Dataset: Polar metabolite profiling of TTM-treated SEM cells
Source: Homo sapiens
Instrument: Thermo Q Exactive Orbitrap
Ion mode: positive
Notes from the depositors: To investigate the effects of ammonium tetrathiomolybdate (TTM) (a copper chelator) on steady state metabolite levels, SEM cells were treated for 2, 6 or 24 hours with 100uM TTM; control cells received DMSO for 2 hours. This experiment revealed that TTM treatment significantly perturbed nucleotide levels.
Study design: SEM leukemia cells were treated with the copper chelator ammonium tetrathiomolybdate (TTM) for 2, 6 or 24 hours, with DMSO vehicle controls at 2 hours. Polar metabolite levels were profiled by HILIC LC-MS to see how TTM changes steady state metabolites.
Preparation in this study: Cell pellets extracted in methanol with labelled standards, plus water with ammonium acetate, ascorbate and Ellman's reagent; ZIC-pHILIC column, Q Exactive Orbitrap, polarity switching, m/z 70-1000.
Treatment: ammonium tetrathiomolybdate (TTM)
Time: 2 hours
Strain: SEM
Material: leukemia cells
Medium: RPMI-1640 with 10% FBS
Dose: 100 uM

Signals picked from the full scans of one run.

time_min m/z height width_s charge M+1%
18.52 751.776 4.1e5 18 - -
18.52 625.805 4.0e5 11 - -
18.52 105.043 3.4e5 20 - -
18.52 758.822 3.1e5 10 - -
18.52 908.750 2.9e5 16 - -
18.52 497.857 2.5e5 18 - -
18.52 750.305 2.2e5 15 - -
18.52 941.722 1.9e5 9 - -
18.52 292.877 1.9e5 21 - -
18.52 550.871 1.8e5 20 - -
18.52 70.754 1.8e5 16 - -
18.52 761.296 1.7e5 10 - -
18.52 70.753 1.7e5 15 - -
18.52 646.314 1.7e5 10 - -
18.52 74.098 1.6e5 17 - -
18.52 85.220 1.1e5 10 - -
18.52 80.085 9.9e4 10 - -
18.53 802.786 7.5e5 17 - -
18.53 605.793 7.3e5 11 - -
18.53 791.795 7.2e5 17 - -
18.53 727.822 6.6e5 20 - -
18.53 729.795 6.5e5 15 - -
18.53 886.768 6.4e5 14 - -
18.53 656.804 5.9e5 18 - -
18.53 302.906 5.6e5 23 - -
18.53 466.843 5.3e5 17 - -
18.53 740.787 5.3e5 15 - -
18.53 855.768 4.8e5 17 - -
18.53 408.870 4.8e5 16 - -
18.53 82.027 4.8e5 20 - -
18.53 848.722 4.5e5 20 - -
18.53 870.704 3.9e5 17 - -
18.53 897.759 3.4e5 21 - -
18.53 835.759 2.7e5 16 - -
18.53 422.886 2.7e5 20 - -
18.53 834.288 2.6e5 8 - -
18.53 572.807 2.6e5 13 - -
18.53 815.750 2.5e5 23 - -
18.53 888.743 2.3e5 25 - -
18.53 413.861 2.0e5 9 - -
